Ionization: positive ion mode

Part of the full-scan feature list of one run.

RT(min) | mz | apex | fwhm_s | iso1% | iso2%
15.01 | 500.388 | 3.5e1 | 4 | - | -
15.02 | 243.878 | 1.0e2 | 5 | - | -
15.02 | 521.476 | 6.6e1 | 3 | - | -
15.02 | 459.349 | 6.2e1 | 11 | - | -
15.02 | 470.459 | 6.1e1 | 5 | - | -
15.02 | 409.351 | 4.9e1 | 5 | - | -
15.02 | 574.513 | 4.7e1 | 4 | - | -
15.02 | 616.458 | 4.7e1 | 4 | - | -
15.02 | 486.376 | 3.8e1 | 4 | - | -
15.03 | 507.449 | 9.4e1 | 4 | - | -
15.03 | 536.504 | 7.0e1 | 4 | - | -
15.03 | 451.391 | 7.0e1 | 9 | - | -
15.03 | 560.490 | 6.7e1 | 7 | - | -
15.03 | 450.392 | 6.1e1 | 13 | - | -
15.03 | 608.598 | 6.0e1 | 6 | - | -
15.03 | 591.539 | 5.3e1 | 5 | - | -
15.03 | 102.090 | 3.2e1 | 25 | - | -
15.03 | 396.326 | 6.2e1 | 9 | - | -
15.03 | 599.497 | 4.5e1 | 4 | - | -
15.03 | 427.369 | 4.5e1 | 7 | - | -
15.03 | 391.284 | 4.4e1 | 5 | - | -
15.03 | 180.953 | 3.7e1 | 19 | - | -
15.03 | 703.518 | 3.4e1 | 12 | - | -
15.03 | 381.198 | 3.4e1 | 4 | - | -
15.03 | 646.619 | 3.4e1 | 5 | - | -
15.04 | 746.551 | 7.1e1 | 6 | - | -
15.04 | 449.371 | 6.4e1 | 5 | - | -
15.04 | 484.469 | 5.1e1 | 3 | - | -
15.04 | 525.501 | 3.9e1 | 3 | - | -
15.05 | 186.977 | 1.0e2 | 28 | - | -
15.05 | 479.420 | 8.5e1 | 25 | - | -
15.05 | 509.454 | 8.1e1 | 4 | - | -
15.05 | 564.519 | 7.8e1 | 6 | - | -
15.05 | 451.379 | 7.1e1 | 5 | - | -
15.05 | 498.489 | 6.4e1 | 8 | - | -
15.05 | 516.440 | 6.1e1 | 11 | - | -
15.05 | 588.523 | 5.9e1 | 20 | - | -
15.05 | 457.339 | 5.2e1 | 8 | - | -
15.05 | 616.572 | 4.7e1 | 6 | - | -
15.05 | 407.320 | 4.5e1 | 5 | - | -
